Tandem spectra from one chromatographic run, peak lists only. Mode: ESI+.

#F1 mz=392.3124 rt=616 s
mz_array = np.array([141.980, 151.020, 165.001, 173.133, 181.162, 183.945, 240.137, 247.928, 255.907, 268.963, 272.921, 273.193, 279.173, 285.167, 310.176, 313.212, 318.041, 323.133, 325.214, 329.157, 330.994, 332.056, 339.671, 341.189, 347.190, 348.000, 349.003, 353.187, 353.696, 358.007, 360.020, 361.706, 379.260, 390.230, 390.261, 392.317])
intensity_array = np.array([10, 15, 9, 10, 13, 11, 16, 14, 11, 14, 15, 11, 10, 11, 13, 12, 10, 13, 10, 13, 12, 11, 15, 12, 10, 11, 17, 19, 14, 11, 16, 11, 11, 11, 10, 100])

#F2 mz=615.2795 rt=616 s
mz_array = np.array([127.987, 174.094, 199.073, 211.110, 223.118, 228.200, 239.115, 241.131, 242.136, 251.126, 252.126, 267.109, 268.114, 269.129, 271.107, 271.141, 281.092, 294.017, 297.118, 299.130, 311.137, 312.141, 312.191, 313.141, 325.213, 329.149, 330.152, 331.151, 345.258, 404.935, 410.819, 415.764, 557.165, 558.174, 596.267, 613.472])
intensity_array = np.array([6, 7, 7, 7, 7, 6, 6, 10, 8, 7, 11, 11, 6, 18, 8, 7, 6, 6, 6, 6, 21, 18, 7, 9, 9, 100, 38, 11, 7, 8, 6, 6, 7, 7, 6, 6])

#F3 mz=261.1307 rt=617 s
mz_array = np.array([107.087, 131.003, 131.049, 136.932, 155.020, 168.977, 173.099, 173.149, 176.079, 187.116, 192.985, 201.122, 203.140, 207.087, 208.111, 226.966, 227.092, 230.174, 236.148, 237.033, 237.919, 256.959, 259.123, 259.145, 259.278, 261.131])
intensity_array = np.array([7, 8, 6, 4, 7, 8, 9, 8, 7, 5, 10, 10, 5, 8, 7, 8, 8, 8, 11, 11, 8, 4, 5, 6, 8, 100])

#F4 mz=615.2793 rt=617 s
mz_array = np.array([140.068, 179.092, 227.110, 238.111, 251.122, 252.120, 253.100, 265.132, 269.128, 275.237, 282.278, 284.126, 286.143, 297.117, 307.294, 311.138, 312.138, 313.219, 315.231, 316.230, 326.214, 327.234, 329.146, 329.211, 330.150, 331.155, 351.099, 358.032, 412.960, 435.117, 491.826, 514.959, 532.277, 557.156, 558.148, 583.254])
intensity_array = np.array([9, 10, 10, 20, 10, 13, 9, 11, 10, 9, 10, 9, 13, 12, 10, 52, 11, 10, 15, 9, 9, 25, 100, 9, 30, 14, 10, 12, 9, 10, 10, 11, 10, 33, 11, 12])

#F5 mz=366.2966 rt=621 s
mz_array = np.array([105.076, 131.085, 149.021, 175.074, 175.103, 175.145, 179.185, 186.051, 205.122, 247.249, 252.006, 270.316, 284.079, 305.243, 317.006, 319.189, 319.897, 320.274, 321.126, 323.204, 323.968, 324.198, 325.209, 325.319, 326.216, 327.227, 327.934, 328.231, 343.102, 343.227, 348.197, 349.204, 351.290, 364.181, 364.296, 366.296])
intensity_array = np.array([10, 7, 7, 5, 10, 5, 4, 4, 4, 5, 5, 4, 5, 8, 7, 5, 4, 6, 5, 8, 4, 7, 18, 8, 5, 100, 5, 20, 7, 7, 8, 7, 5, 6, 7, 19])

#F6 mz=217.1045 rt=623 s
mz_array = np.array([97.996, 107.019, 107.089, 108.080, 118.064, 128.986, 141.071, 144.037, 151.003, 152.936, 155.087, 158.962, 164.105, 170.101, 174.984, 193.001, 197.101, 203.103, 212.965, 215.086, 217.104])
intensity_array = np.array([11, 12, 12, 10, 10, 12, 12, 10, 9, 9, 12, 12, 15, 12, 11, 8, 12, 9, 9, 8, 100])

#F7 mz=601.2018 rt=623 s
mz_array = np.array([159.063, 162.016, 170.039, 171.008, 173.026, 232.935, 233.083, 233.115, 237.137, 270.316, 273.187, 278.146, 281.188, 311.204, 327.207, 328.230, 329.243, 334.093, 345.199, 346.824, 382.094, 404.943, 405.199, 409.030, 431.790, 484.899, 487.246, 503.207, 518.052, 523.256, 531.354, 538.849, 553.987, 599.249, 599.386, 601.203])
intensity_array = np.array([12, 16, 12, 17, 13, 12, 37, 14, 17, 13, 11, 12, 11, 12, 15, 13, 12, 14, 12, 15, 17, 12, 13, 13, 12, 11, 13, 14, 11, 11, 15, 11, 11, 12, 13, 100])

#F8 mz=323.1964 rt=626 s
mz_array = np.array([105.074, 133.984, 155.028, 163.025, 165.812, 168.111, 169.985, 174.004, 179.110, 186.235, 191.104, 192.189, 194.933, 199.146, 213.986, 215.187, 223.178, 255.207, 257.872, 269.229, 277.918, 285.287, 287.235, 291.174, 298.298, 304.240, 305.252, 306.257, 311.207, 321.187, 321.241, 323.197])
intensity_array = np.array([32, 32, 18, 20, 15, 20, 20, 22, 24, 23, 23, 20, 27, 15, 28, 19, 19, 15, 12, 16, 16, 22, 18, 12, 17, 24, 43, 26, 20, 23, 88, 100])

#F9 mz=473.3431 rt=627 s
mz_array = np.array([163.117, 185.140, 191.998, 192.993, 194.009, 209.062, 221.151, 223.967, 252.145, 262.975, 270.951, 282.927, 300.188, 302.208, 306.016, 307.022, 308.018, 327.225, 344.759, 345.217, 361.948, 395.294, 419.249, 424.444, 426.324, 426.817, 432.233, 433.226, 433.276, 436.476, 450.157, 453.339, 454.342, 470.398, 471.106, 473.342])
intensity_array = np.array([7, 7, 7, 6, 8, 10, 8, 13, 8, 9, 7, 9, 7, 8, 19, 7, 8, 15, 7, 7, 8, 6, 7, 7, 9, 9, 9, 8, 10, 8, 6, 7, 7, 7, 6, 100])

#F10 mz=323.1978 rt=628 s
mz_array = np.array([123.119, 143.085, 144.092, 145.019, 146.103, 147.117, 156.140, 159.113, 165.129, 167.994, 171.112, 181.062, 186.222, 188.158, 195.172, 203.174, 207.059, 227.833, 231.180, 235.164, 238.970, 259.245, 270.228, 277.251, 282.164, 285.221, 285.288, 287.238, 293.072, 297.885, 300.163, 305.244, 306.254, 306.318, 321.241, 323.198])
intensity_array = np.array([7, 8, 7, 10, 10, 8, 8, 11, 7, 8, 6, 8, 8, 11, 8, 11, 7, 8, 7, 6, 10, 7, 9, 7, 9, 6, 7, 16, 10, 9, 10, 16, 12, 6, 17, 100])

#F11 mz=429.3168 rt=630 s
mz_array = np.array([109.107, 111.051, 136.084, 176.079, 192.904, 208.171, 219.179, 256.047, 265.278, 280.955, 284.183, 286.944, 295.017, 311.293, 312.301, 327.225, 337.247, 340.240, 347.176, 365.128, 367.161, 386.265, 387.149, 389.172, 403.251, 407.208, 411.921, 418.809, 419.008, 426.114, 426.805, 427.144, 427.257, 427.364, 427.401, 429.318])
intensity_array = np.array([10, 6, 8, 7, 7, 7, 8, 7, 6, 6, 10, 6, 8, 18, 22, 7, 6, 6, 6, 6, 7, 9, 6, 6, 6, 15, 10, 8, 8, 7, 9, 9, 6, 7, 8, 100])

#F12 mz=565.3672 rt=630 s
mz_array = np.array([112.053, 143.090, 148.955, 170.091, 171.066, 173.084, 179.107, 183.114, 191.106, 204.919, 215.137, 256.260, 263.159, 271.151, 273.167, 300.895, 303.136, 321.244, 327.232, 346.276, 365.139, 386.997, 398.211, 414.231, 424.997, 433.330, 466.242, 468.841, 514.245, 518.347, 521.278, 523.307, 525.015, 551.260, 562.857, 565.370])
intensity_array = np.array([10, 11, 11, 9, 10, 15, 13, 11, 8, 15, 14, 10, 12, 13, 10, 9, 13, 8, 15, 9, 11, 11, 10, 10, 11, 9, 10, 8, 9, 8, 14, 10, 10, 10, 13, 100])

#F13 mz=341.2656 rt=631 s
mz_array = np.array([153.128, 160.121, 163.076, 172.106, 182.902, 204.931, 207.103, 209.754, 223.136, 228.023, 230.243, 240.270, 243.169, 248.135, 258.105, 281.174, 287.073, 296.225, 298.260, 299.233, 301.206, 312.191, 313.205, 317.208, 323.202, 323.237, 323.291, 324.172, 324.914, 339.117, 339.198, 339.208, 339.222, 339.304, 339.348, 341.265])
intensity_array = np.array([7, 9, 15, 9, 10, 10, 10, 4, 8, 8, 9, 7, 8, 8, 7, 7, 12, 7, 5, 7, 6, 8, 8, 10, 9, 9, 10, 9, 5, 5, 14, 9, 17, 7, 11, 100])

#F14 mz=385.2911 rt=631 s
mz_array = np.array([109.105, 136.925, 159.108, 188.105, 193.192, 201.114, 216.136, 217.142, 238.109, 247.199, 304.951, 308.209, 313.208, 317.978, 321.929, 323.201, 325.214, 326.214, 327.228, 332.038, 335.313, 341.166, 342.218, 343.228, 347.217, 347.249, 348.293, 351.017, 351.961, 355.968, 360.227, 362.024, 362.179, 368.092, 383.356, 385.295])
intensity_array = np.array([7, 11, 8, 12, 12, 7, 10, 9, 13, 9, 7, 7, 13, 10, 8, 8, 29, 7, 35, 11, 10, 7, 10, 10, 8, 9, 9, 10, 7, 8, 7, 10, 7, 7, 12, 100])

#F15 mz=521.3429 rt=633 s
mz_array = np.array([111.051, 171.063, 172.106, 175.153, 225.126, 234.911, 235.173, 259.116, 284.173, 286.183, 294.010, 298.920, 327.222, 328.228, 344.205, 370.084, 382.200, 399.117, 422.220, 443.346, 453.240, 459.272, 463.299, 476.699, 479.324, 481.334, 483.235, 489.265, 490.221, 492.320, 503.408, 505.298, 514.150, 518.079, 518.356, 521.341])
intensity_array = np.array([9, 8, 13, 9, 9, 9, 10, 11, 10, 8, 11, 10, 26, 10, 8, 8, 11, 9, 8, 11, 8, 9, 12, 11, 8, 9, 8, 7, 8, 8, 8, 9, 10, 8, 9, 100])

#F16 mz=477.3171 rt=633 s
mz_array = np.array([134.999, 150.128, 171.068, 173.082, 188.890, 230.908, 258.019, 261.924, 264.264, 265.284, 265.969, 278.827, 308.001, 328.944, 337.159, 339.220, 339.290, 346.950, 353.883, 360.310, 389.993, 406.326, 407.337, 413.255, 418.072, 424.792, 434.802, 435.271, 435.831, 439.145, 439.282, 455.866, 466.964, 475.279, 475.314, 477.317])
intensity_array = np.array([9, 9, 10, 12, 10, 10, 13, 9, 8, 9, 8, 9, 15, 11, 14, 9, 9, 13, 9, 8, 10, 9, 9, 10, 9, 9, 11, 8, 16, 10, 9, 9, 9, 9, 11, 100])

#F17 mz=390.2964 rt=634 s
mz_array = np.array([120.978, 159.113, 182.883, 182.928, 184.070, 232.932, 233.847, 248.141, 264.174, 317.999, 321.133, 333.144, 338.158, 339.785, 342.914, 345.669, 347.250, 348.226, 351.107, 352.223, 352.944, 356.216, 363.168, 364.964, 374.146, 376.934, 388.188, 390.295])
intensity_array = np.array([15, 9, 9, 12, 11, 14, 14, 11, 13, 9, 9, 11, 9, 11, 16, 14, 11, 10, 10, 14, 12, 11, 17, 12, 11, 10, 10, 100])

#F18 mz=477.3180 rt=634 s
mz_array = np.array([109.098, 111.038, 131.001, 135.020, 139.147, 172.119, 173.078, 186.091, 188.065, 189.043, 193.159, 204.982, 209.036, 219.137, 266.199, 268.924, 280.918, 283.965, 285.049, 285.134, 287.180, 297.106, 305.173, 329.237, 337.163, 373.238, 377.178, 392.300, 435.244, 435.345, 439.128, 474.209, 475.058, 475.313, 475.410, 477.319])
intensity_array = np.array([14, 14, 10, 14, 13, 14, 13, 12, 13, 10, 14, 13, 11, 13, 11, 14, 10, 10, 14, 13, 12, 11, 15, 13, 10, 11, 10, 16, 14, 11, 13, 13, 11, 23, 14, 100])

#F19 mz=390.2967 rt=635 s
mz_array = np.array([122.103, 158.010, 167.037, 187.122, 199.998, 222.874, 226.217, 226.918, 231.129, 245.936, 262.249, 271.928, 289.160, 294.146, 299.984, 304.934, 305.904, 309.195, 313.145, 319.171, 320.000, 323.194, 325.215, 337.993, 347.065, 347.262, 348.795, 349.018, 351.006, 351.305, 352.731, 356.208, 356.828, 372.351, 390.296])
intensity_array = np.array([7, 10, 8, 8, 7, 9, 9, 8, 10, 6, 7, 6, 8, 9, 6, 9, 6, 6, 7, 9, 9, 6, 7, 8, 6, 8, 10, 8, 8, 7, 7, 9, 6, 7, 100])

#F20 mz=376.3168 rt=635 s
mz_array = np.array([127.881, 136.988, 157.908, 183.079, 184.072, 189.084, 195.119, 203.912, 219.945, 220.986, 223.145, 231.029, 239.142, 252.104, 253.198, 254.927, 274.887, 289.181, 290.980, 295.205, 309.199, 309.227, 319.722, 330.201, 331.218, 331.972, 340.243, 346.172, 347.199, 355.172, 356.332, 363.741, 365.219, 374.194, 374.250, 376.316])
intensity_array = np.array([10, 9, 8, 8, 9, 12, 9, 11, 10, 9, 9, 9, 10, 14, 10, 9, 7, 14, 14, 9, 15, 9, 10, 10, 8, 9, 7, 12, 8, 9, 8, 9, 11, 10, 8, 100])

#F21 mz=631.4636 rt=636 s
mz_array = np.array([134.997, 164.914, 173.076, 204.956, 213.076, 216.919, 226.220, 245.044, 256.888, 269.136, 305.250, 309.211, 314.213, 315.227, 316.241, 325.215, 326.215, 327.229, 328.232, 329.243, 329.273, 330.248, 337.280, 341.206, 341.261, 343.226, 389.298, 443.196, 446.112, 523.880, 533.334, 569.012, 624.876, 629.351, 629.516, 631.457])
intensity_array = np.array([7, 9, 9, 7, 7, 9, 8, 10, 7, 8, 8, 8, 9, 8, 10, 9, 13, 100, 19, 8, 9, 7, 8, 7, 8, 8, 9, 8, 10, 7, 12, 8, 7, 7, 10, 9])

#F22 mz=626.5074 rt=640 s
mz_array = np.array([322.271, 323.271, 324.275, 325.213, 326.212, 327.229, 328.233, 329.239, 623.027, 624.033])
intensity_array = np.array([22, 10, 6, 24, 6, 100, 15, 7, 11, 3])

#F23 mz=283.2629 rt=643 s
mz_array = np.array([125.095, 141.086, 153.069, 155.102, 175.082, 179.084, 184.118, 211.151, 240.070, 240.147, 242.162, 250.174, 280.025, 281.205, 283.265])
intensity_array = np.array([6, 4, 8, 6, 6, 7, 8, 5, 10, 9, 9, 9, 4, 7, 100])

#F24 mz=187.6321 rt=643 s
mz_array = np.array([97.990, 128.946, 131.074, 133.078, 133.103, 134.092, 140.144, 145.932, 149.128, 174.112, 175.045, 180.848, 181.124, 181.950])
intensity_array = np.array([27, 23, 20, 17, 34, 26, 31, 23, 100, 30, 21, 17, 11, 21])

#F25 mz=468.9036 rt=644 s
mz_array = np.array([139.130, 168.173, 173.080, 183.112, 188.125, 191.145, 197.143, 231.207, 238.249, 255.983, 282.280, 283.274, 289.181, 300.291, 301.286, 308.227, 319.263, 319.766, 319.891, 320.266, 322.100, 324.228, 326.237, 327.239, 328.269, 328.773, 338.236, 339.238, 341.239, 344.244, 345.246, 356.244, 357.248, 360.231, 426.262, 468.902])
intensity_array = np.array([2, 3, 2, 2, 2, 2, 3, 2, 4, 2, 10, 2, 2, 6, 2, 7, 28, 10, 2, 5, 2, 2, 13, 2, 11, 3, 35, 6, 2, 3, 2, 20, 4, 3, 2, 100])

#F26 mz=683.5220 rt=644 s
mz_array = np.array([150.133, 161.135, 166.051, 244.997, 300.288, 308.225, 320.224, 322.273, 326.236, 338.236, 338.370, 339.242, 344.240, 346.266, 356.247, 357.152, 357.254, 360.241, 366.235, 374.251, 382.223, 383.240, 384.243, 385.240, 386.243, 387.177, 387.246, 387.753, 388.240, 402.256, 474.105, 637.514, 638.520, 652.476, 664.498, 683.521])
intensity_array = np.array([6, 7, 7, 7, 10, 11, 6, 28, 7, 100, 7, 20, 12, 9, 60, 6, 16, 7, 7, 14, 16, 6, 37, 24, 16, 9, 9, 7, 7, 14, 7, 24, 23, 7, 7, 65])

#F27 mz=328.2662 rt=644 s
mz_array = np.array([128.054, 133.098, 177.089, 190.999, 202.041, 215.006, 225.168, 229.199, 237.128, 267.171, 268.239, 269.231, 273.259, 276.083, 282.274, 285.271, 286.311, 287.194, 292.257, 300.289, 303.292, 304.100, 307.211, 309.062, 312.290, 320.276, 326.225, 326.381])
intensity_array = np.array([60, 49, 55, 61, 68, 82, 75, 78, 74, 58, 43, 51, 48, 66, 61, 70, 100, 48, 62, 36, 68, 48, 55, 32, 42, 65, 57, 68])

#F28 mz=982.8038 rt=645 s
mz_array = np.array([175.121, 305.984, 336.937, 338.235, 339.237, 351.118, 356.249, 357.249, 382.213, 383.247, 383.727, 383.949, 384.241, 385.243, 386.245, 400.331, 402.254, 411.199, 435.080, 515.343, 537.949, 574.126, 595.169, 602.860, 609.553, 612.510, 619.513, 637.514, 638.522, 682.497, 683.519, 684.522, 684.599, 685.538, 720.568, 725.770])
intensity_array = np.array([9, 10, 8, 23, 14, 9, 25, 26, 8, 10, 9, 10, 74, 36, 20, 8, 20, 7, 8, 10, 8, 8, 9, 9, 8, 7, 13, 27, 10, 8, 100, 45, 8, 11, 8, 8])

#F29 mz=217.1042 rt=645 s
mz_array = np.array([107.089, 141.035, 151.022, 159.078, 162.092, 163.145, 199.143, 207.127, 215.137, 217.105])
intensity_array = np.array([12, 11, 9, 13, 10, 7, 5, 10, 11, 100])

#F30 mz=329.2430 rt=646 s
mz_array = np.array([108.086, 109.105, 114.093, 140.113, 147.985, 149.018, 166.079, 182.106, 185.129, 202.893, 227.887, 240.270, 241.156, 285.228, 286.309, 301.278, 311.316, 312.128, 315.155, 320.285, 320.772, 324.957, 327.230, 327.297, 329.241])
intensity_array = np.array([7, 5, 8, 5, 7, 6, 5, 7, 7, 4, 4, 6, 9, 5, 13, 6, 6, 6, 8, 16, 13, 3, 100, 5, 46])

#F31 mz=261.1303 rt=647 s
mz_array = np.array([96.937, 134.946, 135.004, 185.045, 188.076, 198.961, 201.074, 203.143, 210.899, 217.206, 224.097, 226.038, 238.128, 238.174, 249.114, 255.207, 259.238, 259.277, 261.131])
intensity_array = np.array([10, 9, 5, 8, 5, 5, 5, 4, 5, 6, 7, 3, 3, 6, 8, 6, 7, 3, 100])

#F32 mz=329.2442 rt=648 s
mz_array = np.array([136.123, 140.108, 145.042, 157.094, 171.118, 183.980, 217.118, 262.072, 269.221, 280.062, 286.307, 287.248, 287.322, 288.247, 288.308, 289.147, 304.288, 311.301, 313.113, 327.229, 327.344, 327.380, 329.245])
intensity_array = np.array([6, 6, 7, 5, 5, 3, 3, 4, 5, 7, 10, 6, 6, 6, 7, 8, 5, 6, 7, 52, 6, 7, 100])

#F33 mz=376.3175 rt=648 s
mz_array = np.array([127.086, 145.061, 177.089, 182.098, 201.929, 246.948, 264.986, 271.099, 271.236, 275.181, 276.883, 285.117, 288.018, 294.976, 303.372, 308.989, 314.216, 315.159, 317.367, 337.207, 342.177, 343.190, 346.668, 348.171, 350.887, 351.133, 362.725, 367.184, 369.201, 371.809, 373.796, 374.215, 374.250, 374.355, 376.318])
intensity_array = np.array([10, 10, 7, 8, 7, 8, 5, 7, 8, 7, 6, 5, 7, 7, 7, 5, 13, 6, 5, 6, 8, 5, 8, 10, 5, 6, 8, 4, 8, 8, 4, 7, 4, 5, 100])

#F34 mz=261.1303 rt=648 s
mz_array = np.array([105.029, 127.886, 148.123, 173.128, 203.131, 204.097, 204.128, 207.102, 211.058, 219.866, 230.044, 247.123, 256.120, 258.940, 259.158, 261.131])
intensity_array = np.array([11, 6, 8, 7, 10, 7, 9, 5, 7, 8, 6, 8, 4, 7, 7, 100])

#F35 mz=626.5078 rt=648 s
mz_array = np.array([125.991, 168.060, 204.973, 229.929, 236.154, 241.942, 246.995, 269.934, 271.988, 291.945, 322.270, 323.274, 324.278, 325.211, 326.211, 327.229, 327.660, 328.231, 329.244, 330.247, 331.715, 333.988, 338.876, 411.990, 414.892, 445.083, 456.980, 483.415, 541.014, 541.994, 613.757, 622.023, 622.061, 623.031, 624.035, 624.632])
intensity_array = np.array([5, 4, 5, 5, 5, 5, 5, 4, 5, 5, 49, 27, 8, 22, 7, 100, 5, 21, 92, 22, 5, 5, 6, 5, 4, 5, 5, 6, 10, 5, 5, 8, 5, 44, 13, 5])

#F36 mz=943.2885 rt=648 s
mz_array = np.array([292.044, 303.223, 311.920, 319.107, 322.036, 322.272, 323.273, 324.301, 327.236, 352.922, 363.290, 374.986, 376.151, 377.313, 497.891, 498.798, 502.213, 517.776, 559.528, 574.895, 614.911, 641.532, 642.878, 644.014, 644.584, 646.481, 687.341, 701.395, 731.593, 796.402, 811.065, 838.632, 849.804, 851.173, 898.746, 939.495])
intensity_array = np.array([10, 7, 10, 8, 9, 100, 52, 9, 17, 9, 8, 9, 7, 10, 8, 8, 13, 7, 7, 9, 7, 9, 11, 20, 11, 8, 9, 8, 9, 7, 12, 8, 8, 8, 10, 9])

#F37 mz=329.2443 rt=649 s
mz_array = np.array([123.119, 161.065, 174.934, 177.007, 183.122, 194.078, 194.933, 229.196, 245.057, 245.961, 255.166, 258.191, 260.136, 261.137, 268.908, 269.221, 271.125, 271.240, 274.175, 277.148, 279.226, 286.159, 286.281, 286.307, 305.292, 307.682, 311.289, 312.289, 313.141, 325.872, 326.897, 327.163, 327.227, 327.285, 329.244])
intensity_array = np.array([7, 8, 6, 6, 8, 7, 6, 6, 5, 7, 5, 8, 8, 6, 8, 9, 9, 6, 5, 9, 4, 9, 6, 17, 4, 7, 7, 5, 6, 5, 5, 4, 83, 7, 100])

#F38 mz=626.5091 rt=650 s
mz_array = np.array([133.094, 169.005, 180.979, 184.077, 237.121, 255.143, 265.278, 269.938, 277.099, 291.952, 313.014, 322.271, 323.206, 323.275, 324.277, 325.214, 325.274, 326.205, 327.192, 327.228, 328.235, 329.244, 329.958, 330.245, 331.965, 434.279, 458.978, 463.243, 470.346, 499.974, 505.254, 525.786, 560.028, 622.027, 623.030, 624.032])
intensity_array = np.array([7, 10, 9, 9, 9, 8, 9, 8, 9, 8, 9, 71, 10, 29, 14, 30, 8, 11, 11, 88, 22, 74, 12, 10, 10, 8, 8, 8, 8, 8, 8, 8, 8, 11, 100, 22])

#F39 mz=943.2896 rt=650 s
mz_array = np.array([189.095, 193.123, 226.951, 231.177, 298.892, 315.007, 322.271, 322.318, 323.268, 324.258, 325.264, 326.217, 327.235, 375.961, 418.866, 489.300, 495.328, 498.940, 507.296, 552.779, 556.853, 574.913, 603.192, 637.495, 644.011, 649.866, 658.826, 720.359, 760.105, 782.177, 793.792, 810.640, 833.556, 855.568, 860.796, 900.955])
intensity_array = np.array([13, 14, 9, 13, 11, 16, 100, 10, 44, 10, 15, 12, 12, 11, 12, 13, 10, 13, 14, 10, 12, 15, 9, 12, 74, 13, 13, 10, 12, 10, 11, 11, 9, 12, 11, 10])

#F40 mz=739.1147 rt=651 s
mz_array = np.array([116.053, 117.056, 172.116, 173.119, 174.113, 184.071, 234.960, 287.153, 303.233, 315.014, 323.273, 330.256, 376.299, 389.267, 397.858, 401.023, 402.028, 403.019, 404.016, 405.019, 419.032, 420.036, 421.032, 436.352, 441.245, 475.314, 485.421, 532.006, 564.515, 644.015, 653.417, 676.878, 687.022, 736.143, 736.457, 739.112])
intensity_array = np.array([40, 5, 85, 24, 8, 6, 5, 6, 6, 6, 4, 6, 5, 5, 6, 81, 23, 31, 8, 7, 11, 5, 7, 6, 6, 6, 6, 5, 5, 5, 5, 5, 5, 5, 5, 100])

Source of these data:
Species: Streptococcus pneumoniae
Mass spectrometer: maXis
Run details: material: biofilm extract
Data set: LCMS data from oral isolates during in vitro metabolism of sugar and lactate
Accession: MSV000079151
